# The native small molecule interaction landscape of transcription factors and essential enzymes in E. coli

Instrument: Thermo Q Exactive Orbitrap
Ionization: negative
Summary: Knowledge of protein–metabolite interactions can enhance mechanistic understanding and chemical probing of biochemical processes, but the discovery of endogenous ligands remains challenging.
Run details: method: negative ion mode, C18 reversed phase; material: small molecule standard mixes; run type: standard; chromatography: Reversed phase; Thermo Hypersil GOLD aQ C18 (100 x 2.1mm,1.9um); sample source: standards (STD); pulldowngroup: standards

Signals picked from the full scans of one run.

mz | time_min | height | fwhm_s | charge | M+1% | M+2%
323.038 | 0.35 | 2.4e5 | 8 | 1 | 11 | 8
277.050 | 0.35 | 2.2e5 | 9 | 1 | 10 | -
157.025 | 0.37 | 8.3e5 | 5 | 1 | 6 | -
191.055 | 0.39 | 2.8e6 | 8 | 1 | 8 | 1
243.977 | 0.39 | 3.1e5 | 5 | - | - | -
164.926 | 0.39 | 2.5e5 | 6 | - | - | -
240.978 | 0.39 | 2.0e5 | 5 | - | - | -
286.984 | 0.39 | 1.6e5 | 6 | - | - | -
275.009 | 0.39 | 1.4e5 | 6 | - | - | -
228.000 | 0.39 | 1.3e5 | 5 | - | - | -
354.958 | 0.39 | 1.3e5 | 5 | 1 | 34 | -
321.014 | 0.41 | 2.2e5 | 6 | 1 | 8 | -
373.936 | 0.41 | 1.5e5 | 4 | - | - | -
357.958 | 0.41 | 1.2e5 | 5 | 1 | 27 | -
388.989 | 0.41 | 1.2e5 | 5 | - | - | -
213.088 | 0.43 | 5.1e5 | 7 | 1 | 10 | -
267.977 | 0.43 | 5.1e5 | 5 | 1 | 8 | -
262.930 | 0.43 | 4.0e5 | 4 | 1 | 22 | 62
278.907 | 0.43 | 2.5e5 | 5 | - | - | -
397.935 | 0.43 | 2.3e5 | 5 | 1 | 11 | -
381.958 | 0.43 | 2.2e5 | 5 | 1 | 22 | -
252.000 | 0.43 | 2.2e5 | 5 | - | - | -
319.976 | 0.43 | 2.1e5 | 5 | - | - | -
353.963 | 0.43 | 1.5e5 | 5 | - | - | -
280.905 | 0.43 | 1.2e5 | 5 | - | - | -
449.934 | 0.43 | 1.2e5 | 4 | - | - | -
174.955 | 0.44 | 7.4e6 | 26 | 1 | 4 | 1
304.914 | 0.44 | 5.4e6 | 16 | 1 | 6 | 1
288.936 | 0.44 | 4.5e6 | 13 | 1 | 14 | 15
276.919 | 0.44 | 2.7e6 | 29 | 1 | 4 | 9
158.978 | 0.44 | 2.3e6 | 24 | 1 | 2 | 21
260.941 | 0.44 | 2.1e6 | 28 | 1 | 14 | 20
272.959 | 0.44 | 1.9e6 | 5 | 1 | 24 | 30
418.894 | 0.44 | 1.5e6 | 11 | 1 | 19 | 16
390.899 | 0.44 | 1.2e6 | 26 | 1 | 17 | 25
434.872 | 0.44 | 1.1e6 | 11 | 1 | 9 | -
244.964 | 0.44 | 7.6e5 | 24 | 1 | 25 | 35
402.916 | 0.44 | 7.1e5 | 12 | 1 | 30 | 30
406.877 | 0.44 | 7.1e5 | 26 | 1 | 6 | 16
338.919 | 0.44 | 6.3e5 | 26 | 1 | 19 | 15
374.922 | 0.44 | 4.9e5 | 26 | 1 | 31 | 38
422.871 | 0.44 | 4.0e5 | 28 | 1 | 22 | 18
438.849 | 0.44 | 3.4e5 | 28 | 1 | 13 | -
632.822 | 0.44 | 2.9e5 | 9 | 1 | 30 | 34
159.978 | 0.44 | 2.9e5 | 24 | 1 | 13 | -
406.893 | 0.44 | 2.4e5 | 27 | 1 | 32 | 29
308.907 | 0.44 | 2.3e5 | 11 | - | - | -
648.800 | 0.44 | 2.2e5 | 10 | 1 | 31 | 18
322.941 | 0.44 | 2.2e5 | 24 | 1 | 32 | 35
518.841 | 0.44 | 2.1e5 | 22 | 1 | 22 | 21
388.884 | 0.44 | 1.9e5 | 27 | - | - | -
354.896 | 0.44 | 1.8e5 | 29 | - | - | -
404.861 | 0.44 | 1.8e5 | 27 | - | - | -
620.805 | 0.44 | 1.8e5 | 23 | 1 | 29 | 35
604.828 | 0.44 | 1.7e5 | 23 | 1 | 40 | 43
520.857 | 0.44 | 1.5e5 | 17 | - | - | -
502.864 | 0.44 | 1.5e5 | 18 | 1 | 28 | 32
292.913 | 0.44 | 1.4e5 | 31 | - | - | -
534.819 | 0.44 | 1.4e5 | 21 | - | - | -
216.969 | 0.44 | 1.4e5 | 32 | - | - | -
280.912 | 0.44 | 1.3e5 | 27 | - | - | -
548.852 | 0.44 | 1.3e5 | 11 | 1 | 23 | -
369.940 | 0.44 | 1.3e5 | 7 | - | - | -
239.982 | 0.44 | 1.3e5 | 9 | - | - | -
179.034 | 0.46 | 2.9e6 | 4 | 1 | 9 | -
308.993 | 0.46 | 6.1e5 | 4 | 1 | 11 | -
262.987 | 0.46 | 3.9e5 | 4 | - | - | -
392.945 | 0.46 | 3.0e5 | 5 | - | - | -
247.009 | 0.46 | 3.0e5 | 4 | - | - | -
376.968 | 0.46 | 2.6e5 | 4 | - | - | -
293.015 | 0.46 | 1.3e5 | 4 | - | - | -
215.032 | 0.48 | 1.7e6 | 4 | 1 | 7 | 34
152.034 | 0.48 | 9.1e5 | 8 | 1 | 9 | -
239.077 | 0.48 | 4.0e5 | 4 | - | - | -
193.071 | 0.48 | 2.8e5 | 3 | - | - | -
286.957 | 0.48 | 2.1e5 | 4 | - | - | -
302.935 | 0.48 | 2.0e5 | 4 | - | - | -
188.971 | 0.48 | 1.8e5 | 6 | - | - | -
272.924 | 0.48 | 1.7e5 | 4 | - | - | -
256.946 | 0.48 | 1.6e5 | 4 | 1 | 14 | -
200.971 | 0.48 | 1.5e5 | 4 | - | - | -
202.083 | 0.48 | 1.2e5 | 3 | - | - | -
214.003 | 0.48 | 1.2e5 | 9 | - | - | -
172.039 | 0.49 | 7.8e6 | 5 | 1 | 11 | -
377.085 | 0.49 | 9.4e5 | 4 | - | - | -
215.103 | 0.49 | 8.7e5 | 4 | 1 | 12 | -
341.109 | 0.49 | 7.2e5 | 4 | - | - | -
379.082 | 0.49 | 3.0e5 | 4 | - | - | -
322.968 | 0.49 | 2.6e5 | 4 | - | - | -
229.998 | 0.49 | 2.2e5 | 4 | - | - | -
387.114 | 0.49 | 2.0e5 | 4 | - | - | -
208.987 | 0.49 | 2.0e5 | 4 | - | - | -
254.993 | 0.49 | 2.0e5 | 4 | - | - | -
338.945 | 0.49 | 1.7e5 | 4 | - | - | -
193.009 | 0.49 | 1.4e5 | 4 | - | - | -
221.066 | 0.49 | 1.3e5 | 4 | - | - | -
171.011 | 0.51 | 7.5e7 | 3 | 1 | 8 | 5
301.035 | 0.51 | 1.6e6 | 3 | 1 | 9 | -
301.998 | 0.51 | 9.5e5 | 5 | 1 | 12 | -
285.057 | 0.51 | 7.3e5 | 3 | 1 | 13 | -
300.970 | 0.51 | 6.8e5 | 3 | - | - | -
286.020 | 0.51 | 5.9e5 | 5 | 1 | 17 | 18
430.993 | 0.51 | 4.2e5 | 3 | - | - | -
415.015 | 0.51 | 3.6e5 | 3 | - | - | -
273.040 | 0.51 | 3.0e5 | 3 | - | - | -
431.956 | 0.51 | 2.8e5 | 6 | - | - | -
415.978 | 0.51 | 2.6e5 | 4 | 1 | 26 | 16
402.998 | 0.51 | 2.6e5 | 3 | - | - | -
387.020 | 0.51 | 2.5e5 | 3 | - | - | -
274.003 | 0.51 | 2.0e5 | 6 | - | - | -
403.961 | 0.51 | 1.4e5 | 5 | - | - | -
400.001 | 0.51 | 1.3e5 | 5 | - | - | -
387.983 | 0.51 | 1.3e5 | 5 | - | - | -
289.079 | 0.53 | 4.5e6 | 4 | - | - | -
163.039 | 0.53 | 1.2e6 | 5 | 1 | 10 | -
292.998 | 0.53 | 3.0e5 | 6 | 1 | 10 | -
373.031 | 0.53 | 3.0e5 | 3 | - | - | -
311.048 | 0.53 | 2.3e5 | 3 | - | - | -
263.103 | 0.53 | 2.3e5 | 6 | - | - | -
441.006 | 0.53 | 2.1e5 | 3 | - | - | -
231.014 | 0.53 | 2.1e5 | 5 | - | - | -
246.992 | 0.53 | 2.0e5 | 6 | - | - | -
422.955 | 0.53 | 1.2e5 | 5 | - | - | -
303.051 | 0.58 | 5.5e5 | 6 | 1 | 11 | -
218.983 | 0.58 | 2.9e5 | 4 | - | - | -
348.941 | 0.58 | 2.3e5 | 4 | - | - | -
332.964 | 0.58 | 1.8e5 | 4 | - | - | -
433.009 | 0.58 | 1.5e5 | 6 | - | - | -
254.089 | 0.60 | 7.3e6 | 4 | 1 | 10 | -
173.092 | 0.60 | 2.3e6 | 6 | 1 | 8 | -
257.045 | 0.60 | 4.3e5 | 5 | 1 | 8 | -
384.047 | 0.60 | 4.1e5 | 4 | - | - | -
241.068 | 0.60 | 3.0e5 | 5 | - | - | -
338.042 | 0.60 | 2.8e5 | 4 | - | - | -
368.070 | 0.60 | 2.7e5 | 4 | - | - | -
371.026 | 0.60 | 2.2e5 | 5 | 1 | 18 | -
287.073 | 0.60 | 1.8e5 | 5 | - | - | -
387.003 | 0.60 | 1.8e5 | 5 | - | - | -
417.031 | 0.60 | 1.3e5 | 6 | 1 | 23 | -
369.952 | 0.61 | 1.7e5 | 7 | - | - | -
294.946 | 0.65 | 2.4e5 | 31 | - | - | -
264.989 | 0.66 | 5.5e5 | 4 | - | - | -
249.011 | 0.66 | 2.5e5 | 4 | - | - | -
236.994 | 0.66 | 2.3e5 | 4 | - | - | -
394.947 | 0.66 | 1.6e5 | 4 | - | - | -
378.969 | 0.66 | 1.5e5 | 4 | - | - | -
506.823 | 0.66 | 1.3e5 | 28 | - | - | -
232.946 | 0.68 | 7.9e5 | 35 | - | - | -
310.924 | 0.68 | 3.2e5 | 32 | 1 | 18 | 20
410.854 | 0.68 | 2.1e5 | 23 | 1 | 10 | 16
490.846 | 0.70 | 1.3e5 | 28 | - | - | -
376.866 | 0.72 | 2.1e5 | 22 | - | - | -
318.931 | 0.72 | 1.7e5 | 34 | 1 | 30 | -
488.831 | 0.72 | 1.3e5 | 20 | - | - | -
362.905 | 0.73 | 5.5e5 | 30 | 1 | 17 | 34
346.927 | 0.73 | 3.0e5 | 30 | 1 | 29 | 47
378.882 | 0.73 | 2.9e5 | 30 | 1 | 7 | -
394.876 | 0.77 | 1.7e5 | 23 | - | - | -
283.957 | 0.84 | 1.8e5 | 4 | - | - | -
172.957 | 1.19 | 3.0e5 | 118 | - | - | -
154.946 | 1.19 | 1.4e5 | 130 | - | - | -
204.984 | 1.21 | 1.7e5 | 7 | 1 | 8 | 33
425.915 | 1.21 | 1.5e5 | 6 | 1 | 11 | 40
335.927 | 1.21 | 1.3e5 | 6 | - | - | -
295.957 | 1.23 | 2.5e7 | 7 | 1 | 7 | 40
299.949 | 1.23 | 7.8e5 | 7 | 1 | 7 | 2
331.933 | 1.23 | 7.4e5 | 6 | 1 | 6 | 75
358.952 | 1.23 | 4.9e5 | 7 | 1 | 7 | 38
268.946 | 1.23 | 4.1e5 | 7 | 1 | 8 | 41
628.898 | 1.23 | 3.0e5 | 5 | 1 | 18 | 109
592.921 | 1.23 | 1.5e5 | 5 | 1 | 22 | 84
632.891 | 1.23 | 1.4e5 | 6 | 1 | 20 | 25
181.420 | 1.23 | 1.3e5 | 7 | - | - | -
221.093 | 1.32 | 1.0e6 | 12 | 1 | 12 | -
203.082 | 1.50 | 3.6e6 | 7 | 1 | 12 | -
287.035 | 1.50 | 5.7e5 | 7 | 1 | 11 | -
259.040 | 1.50 | 3.6e5 | 7 | 1 | 12 | -
333.041 | 1.50 | 2.2e5 | 7 | 1 | 14 | -
317.063 | 1.50 | 1.5e5 | 7 | 1 | 20 | 15
207.066 | 1.89 | 4.7e5 | 148 | - | - | -
456.151 | 2.07 | 4.1e6 | 6 | 1 | 21 | 4
502.157 | 2.07 | 2.6e6 | 6 | 1 | 23 | 5
492.128 | 2.07 | 1.2e6 | 6 | 1 | 22 | 30
540.104 | 2.07 | 2.4e5 | 6 | 1 | 25 | -
323.098 | 2.07 | 2.0e5 | 6 | - | - | -
524.126 | 2.07 | 2.0e5 | 6 | 1 | 37 | -
494.098 | 2.07 | 1.3e5 | 6 | - | - | -
586.109 | 2.07 | 1.3e5 | 6 | - | - | -
192.934 | 2.13 | 1.7e5 | 148 | - | - | -
176.956 | 2.13 | 1.4e5 | 139 | 1 | 15 | -
278.920 | 2.26 | 1.4e5 | 107 | - | - | -
299.096 | 2.44 | 2.1e5 | 53 | - | - | -
244.109 | 2.48 | 1.4e5 | 4 | - | - | -
174.128 | 2.55 | 2.1e5 | 5 | - | - | -
179.028 | 2.55 | 1.5e5 | 5 | - | - | -
212.048 | 2.57 | 3.2e5 | 18 | 1 | 12 | 34
196.943 | 2.57 | 3.2e5 | 205 | - | - | -
220.929 | 2.68 | 4.6e5 | 212 | - | - | -
408.069 | 2.78 | 2.4e6 | 5 | 1 | 20 | 8
311.073 | 2.78 | 4.7e5 | 5 | 1 | 12 | 7
326.097 | 2.78 | 3.7e5 | 5 | 1 | 19 | -
292.935 | 2.82 | 1.2e5 | 95 | - | - | -
190.971 | 2.82 | 1.2e5 | 128 | - | - | -
151.039 | 2.83 | 1.2e7 | 5 | 1 | 12 | 1
313.111 | 2.85 | 3.1e5 | 37 | 1 | 18 | -
165.985 | 2.85 | 1.3e5 | 18 | - | - | -
206.949 | 2.87 | 2.1e5 | 128 | - | - | -
306.915 | 2.92 | 2.9e5 | 141 | - | - | -
322.892 | 2.94 | 1.8e5 | 134 | - | - | -
180.965 | 3.02 | 2.2e5 | 222 | 1 | 17 | -
476.812 | 3.04 | 1.2e5 | 113 | - | - | -
209.027 | 3.04 | 1.2e5 | 5 | - | - | -
212.998 | 3.05 | 9.1e5 | 35 | - | - | -
213.055 | 3.05 | 1.8e5 | 8 | - | - | -
268.956 | 3.05 | 1.6e5 | 30 | - | - | -
181.050 | 3.08 | 1.0e7 | 6 | 1 | 9 | 1
166.026 | 3.08 | 1.1e6 | 5 | 1 | 7 | -
472.013 | 3.10 | 2.4e5 | 5 | - | - | -
166.993 | 3.12 | 1.2e7 | 30 | 1 | 3 | -
334.994 | 3.12 | 4.2e6 | 24 | 1 | 7 | 1
280.974 | 3.12 | 7.2e5 | 31 | - | - | -
296.951 | 3.12 | 4.7e5 | 30 | 1 | 7 | -
410.931 | 3.12 | 1.7e5 | 28 | - | - | -
382.937 | 3.12 | 1.7e5 | 28 | 1 | 19 | -
593.151 | 3.12 | 1.4e5 | 5 | - | - | -
286.065 | 3.13 | 1.3e6 | 30 | 1 | 14 | -
282.972 | 3.13 | 2.5e5 | 30 | - | - | -
252.979 | 3.13 | 2.0e5 | 31 | - | - | -
398.914 | 3.13 | 1.3e5 | 30 | - | - | -
350.027 | 3.15 | 7.5e6 | 30 | 1 | 15 | 2
623.161 | 3.15 | 1.5e5 | 5 | - | - | -
243.018 | 3.17 | 3.9e5 | 9 | 1 | 9 | -
229.039 | 3.17 | 1.5e5 | 8 | - | - | -
215.023 | 3.17 | 1.5e5 | 8 | - | - | -
344.981 | 3.17 | 1.3e5 | 11 | - | - | -
227.041 | 3.17 | 1.3e5 | 10 | - | - | -
581.187 | 3.18 | 1.5e7 | 4 | 1 | 30 | 7
665.139 | 3.18 | 6.1e5 | 4 | 1 | 29 | -
617.164 | 3.18 | 3.5e5 | 4 | 1 | 32 | 36
649.162 | 3.18 | 3.5e5 | 5 | 1 | 49 | -
619.134 | 3.18 | 2.6e5 | 4 | - | - | -
711.145 | 3.18 | 2.6e5 | 5 | 1 | 35 | -
749.092 | 3.18 | 1.4e5 | 4 | - | - | -
352.023 | 3.20 | 6.5e5 | 30 | 1 | 16 | -
226.017 | 3.21 | 2.0e5 | 8 | - | - | -
192.012 | 3.21 | 1.9e5 | 45 | - | - | -
369.980 | 3.25 | 8.0e5 | 19 | - | - | -
314.104 | 3.25 | 6.3e5 | 16 | 1 | 13 | 4
327.127 | 3.25 | 1.2e5 | 47 | - | - | -
287.085 | 3.26 | 4.4e6 | 17 | 1 | 10 | 35
251.108 | 3.26 | 3.1e6 | 17 | 1 | 10 | 4
157.054 | 3.26 | 2.0e6 | 17 | 1 | 6 | 4
327.163 | 3.26 | 3.9e5 | 9 | 1 | 18 | 14
245.118 | 3.30 | 2.0e5 | 4 | - | - | -
382.859 | 3.35 | 1.3e5 | 128 | - | - | -
253.134 | 3.36 | 2.7e6 | 6 | 1 | 15 | -
266.093 | 3.36 | 4.9e5 | 37 | 1 | 17 | -
332.051 | 3.36 | 1.7e5 | 33 | 1 | 20 | -
280.896 | 3.36 | 1.4e5 | 218 | - | - | -
314.097 | 3.38 | 9.7e5 | 8 | 1 | 18 | 5
330.055 | 3.41 | 3.9e6 | 35 | 1 | 16 | 2
311.073 | 3.41 | 3.0e5 | 6 | - | - | -
326.097 | 3.41 | 2.5e5 | 6 | - | - | -
341.142 | 3.41 | 2.0e5 | 39 | - | - | -
188.071 | 3.44 | 2.2e6 | 5 | 1 | 13 | -
341.178 | 3.51 | 4.0e5 | 11 | 1 | 25 | -
329.175 | 3.52 | 8.8e6 | 4 | 1 | 21 | 3
395.162 | 3.52 | 6.6e6 | 4 | 1 | 22 | 30
327.160 | 3.52 | 4.5e6 | 4 | 1 | 20 | -
405.191 | 3.52 | 4.4e6 | 4 | 1 | 24 | 3
299.165 | 3.52 | 8.2e5 | 4 | 1 | 21 | -
359.186 | 3.52 | 5.2e5 | 4 | 1 | 21 | -
422.181 | 3.52 | 4.3e5 | 5 | 1 | 22 | -
361.165 | 3.52 | 3.8e5 | 4 | - | - | -
719.379 | 3.52 | 2.3e5 | 4 | - | - | -
547.327 | 3.52 | 2.1e5 | 4 | - | - | -
257.154 | 3.52 | 2.0e5 | 5 | - | - | -
473.166 | 3.52 | 1.5e5 | 4 | - | - | -
295.137 | 3.52 | 1.4e5 | 14 | - | - | -
312.136 | 3.52 | 1.2e5 | 4 | - | - | -
187.133 | 3.54 | 3.0e7 | 6 | 1 | 11 | -
271.086 | 3.54 | 2.5e6 | 6 | 1 | 12 | -
255.108 | 3.54 | 1.4e6 | 6 | 1 | 13 | 46
317.091 | 3.54 | 9.6e5 | 5 | 1 | 12 | -
385.066 | 3.54 | 7.6e5 | 6 | 1 | 24 | 23
401.044 | 3.54 | 6.4e5 | 6 | 1 | 14 | -
373.049 | 3.54 | 4.2e5 | 6 | - | - | -
369.088 | 3.54 | 3.7e5 | 6 | 1 | 38 | 62
227.113 | 3.54 | 3.3e5 | 6 | - | - | -
357.071 | 3.54 | 2.8e5 | 6 | 1 | 21 | 91
301.114 | 3.54 | 2.3e5 | 6 | - | - | -
515.023 | 3.54 | 1.9e5 | 5 | 1 | 25 | -
345.054 | 3.54 | 1.8e5 | 6 | - | - | -
487.029 | 3.54 | 1.8e5 | 6 | - | - | -
305.091 | 3.54 | 1.8e5 | 5 | - | - | -
333.086 | 3.54 | 1.6e5 | 6 | - | - | -
349.063 | 3.54 | 1.5e5 | 6 | - | - | -
343.092 | 3.54 | 1.5e5 | 5 | - | - | -
413.221 | 3.54 | 1.4e5 | 5 | - | - | -
447.049 | 3.54 | 1.2e5 | 6 | - | - | -
243.091 | 3.55 | 4.0e5 | 6 | - | - | -
334.910 | 3.59 | 3.9e5 | 166 | - | - | -
336.906 | 3.59 | 2.0e5 | 102 | - | - | -
186.973 | 3.59 | 1.2e5 | 161 | - | - | -
318.930 | 3.60 | 2.5e5 | 278 | - | - | -
220.965 | 3.60 | 2.1e5 | 89 | - | - | -
376.866 | 3.60 | 1.6e5 | 109 | 3 | 70 | -
228.160 | 3.60 | 1.5e5 | 6 | - | - | -
407.206 | 3.62 | 3.6e7 | 5 | 1 | 25 | 4
331.191 | 3.62 | 2.2e7 | 5 | 1 | 22 | 3
329.175 | 3.62 | 1.7e7 | 5 | 1 | 21 | -
301.180 | 3.62 | 4.1e6 | 5 | 1 | 19 | -
363.180 | 3.62 | 2.1e6 | 5 | 1 | 23 | -
475.181 | 3.62 | 9.0e5 | 5 | 1 | 37 | -
445.153 | 3.62 | 8.5e5 | 5 | 1 | 33 | -
424.197 | 3.62 | 7.8e5 | 5 | 1 | 20 | -
429.176 | 3.62 | 5.7e5 | 5 | 1 | 38 | 24
202.098 | 3.62 | 4.1e5 | 34 | - | - | -
529.202 | 3.62 | 2.9e5 | 4 | - | - | -
461.149 | 3.62 | 2.4e5 | 5 | - | - | -
431.138 | 3.62 | 2.4e5 | 4 | - | - | -
345.170 | 3.62 | 2.3e5 | 4 | - | - | -
298.152 | 3.62 | 2.2e5 | 4 | - | - | -
543.156 | 3.62 | 2.0e5 | 4 | - | - | -
355.194 | 3.62 | 1.6e5 | 9 | - | - | -
421.168 | 3.62 | 1.4e5 | 4 | - | - | -
386.905 | 3.62 | 1.4e5 | 5 | - | - | -
475.211 | 3.62 | 1.2e5 | 4 | - | - | -
240.048 | 3.62 | 1.2e5 | 4 | - | - | -
269.096 | 3.63 | 1.1e8 | 4 | 1 | 13 | 4
170.027 | 3.63 | 1.6e7 | 4 | 1 | 8 | 5
397.178 | 3.63 | 1.3e7 | 5 | 1 | 24 | 31
399.053 | 3.63 | 2.4e6 | 4 | 1 | 13 | -
631.305 | 3.63 | 1.3e6 | 4 | 1 | 43 | -
383.076 | 3.63 | 1.2e6 | 4 | 1 | 27 | 35
723.410 | 3.63 | 1.1e6 | 4 | 1 | 41 | -
343.191 | 3.63 | 8.2e5 | 5 | 1 | 23 | -
315.160 | 3.63 | 7.9e5 | 5 | 1 | 25 | -
361.201 | 3.63 | 6.2e5 | 5 | 1 | 18 | -
371.058 | 3.63 | 4.6e5 | 5 | - | - | -
271.991 | 3.63 | 4.2e5 | 5 | - | - | -
231.340 | 3.63 | 3.8e5 | 4 | - | - | -
282.125 | 3.63 | 3.4e5 | 5 | - | - | -
529.011 | 3.63 | 3.2e5 | 4 | - | - | -
639.353 | 3.63 | 3.0e5 | 4 | 1 | 32 | -
188.970 | 3.63 | 3.0e5 | 6 | - | - | -
333.170 | 3.63 | 2.9e5 | 4 | - | - | -
357.079 | 3.63 | 2.9e5 | 4 | - | - | -
513.033 | 3.63 | 2.9e5 | 4 | 1 | 52 | -
405.122 | 3.63 | 2.8e5 | 4 | - | - | -
559.133 | 3.63 | 2.7e5 | 5 | - | - | -
501.016 | 3.63 | 2.4e5 | 4 | - | - | -
467.028 | 3.63 | 2.3e5 | 4 | - | - | -
355.081 | 3.63 | 2.0e5 | 5 | - | - | -
286.006 | 3.63 | 1.9e5 | 4 | - | - | -
491.159 | 3.63 | 1.9e5 | 4 | - | - | -
373.953 | 3.63 | 1.7e5 | 5 | - | - | -
178.932 | 3.63 | 1.6e5 | 94 | - | - | -
457.044 | 3.63 | 1.6e5 | 10 | - | - | -
717.289 | 3.63 | 1.6e5 | 4 | - | - | -
231.138 | 3.63 | 1.5e5 | 7 | - | - | -
531.139 | 3.63 | 1.5e5 | 4 | - | - | -
256.013 | 3.63 | 1.5e5 | 4 | - | - | -
272.924 | 3.63 | 1.4e5 | 4 | - | - | -
337.083 | 3.63 | 1.4e5 | 4 | - | - | -
212.074 | 3.63 | 1.3e5 | 4 | - | - | -
313.180 | 3.63 | 1.3e5 | 4 | - | - | -
473.022 | 3.63 | 1.2e5 | 5 | - | - | -
347.185 | 3.63 | 1.2e5 | 4 | - | - | -
243.138 | 3.63 | 1.2e5 | 4 | - | - | -
596.964 | 3.65 | 1.1e7 | 7 | 1 | 14 | 2
361.092 | 3.66 | 2.6e6 | 4 | 1 | 18 | -
218.967 | 3.66 | 3.6e5 | 114 | - | - | -
320.930 | 3.66 | 3.0e5 | 96 | - | - | -
358.086 | 3.66 | 1.3e5 | 4 | - | - | -
350.887 | 3.71 | 2.1e5 | 106 | - | - | -
291.114 | 3.71 | 1.9e5 | 4 | - | - | -
296.067 | 3.73 | 8.5e6 | 9 | 1 | 19 | 4
311.091 | 3.73 | 8.0e6 | 9 | 1 | 21 | 5
485.038 | 3.73 | 3.2e5 | 11 | 1 | 26 | -
240.033 | 3.73 | 2.7e5 | 4 | - | - | -
313.070 | 3.73 | 1.9e5 | 9 | 1 | 24 | -
380.038 | 3.73 | 1.7e5 | 4 | - | - | -
228.040 | 3.74 | 5.0e5 | 51 | - | - | -
469.060 | 3.74 | 2.3e5 | 11 | 1 | 38 | 82
326.096 | 3.74 | 1.6e5 | 8 | - | - | -
202.086 | 3.76 | 2.4e6 | 4 | 1 | 12 | -
265.148 | 3.76 | 8.8e5 | 11 | 1 | 12 | 5
215.051 | 3.76 | 2.7e5 | 6 | - | - | -
230.037 | 3.76 | 1.9e5 | 46 | - | - | -
234.944 | 3.78 | 6.6e5 | 120 | - | - | -
390.065 | 3.78 | 4.0e5 | 7 | 1 | 18 | -
366.881 | 3.78 | 1.8e5 | 116 | - | - | -
297.153 | 3.79 | 2.2e6 | 10 | 1 | 17 | 6
282.929 | 3.79 | 1.8e5 | 144 | - | - | -
433.133 | 3.81 | 3.3e5 | 5 | 1 | 29 | -
437.197 | 3.82 | 2.3e7 | 4 | 1 | 26 | 4
361.182 | 3.82 | 1.3e7 | 4 | 1 | 23 | 3
427.169 | 3.82 | 8.0e6 | 5 | 1 | 22 | 29
339.160 | 3.82 | 4.6e6 | 4 | 1 | 24 | 2
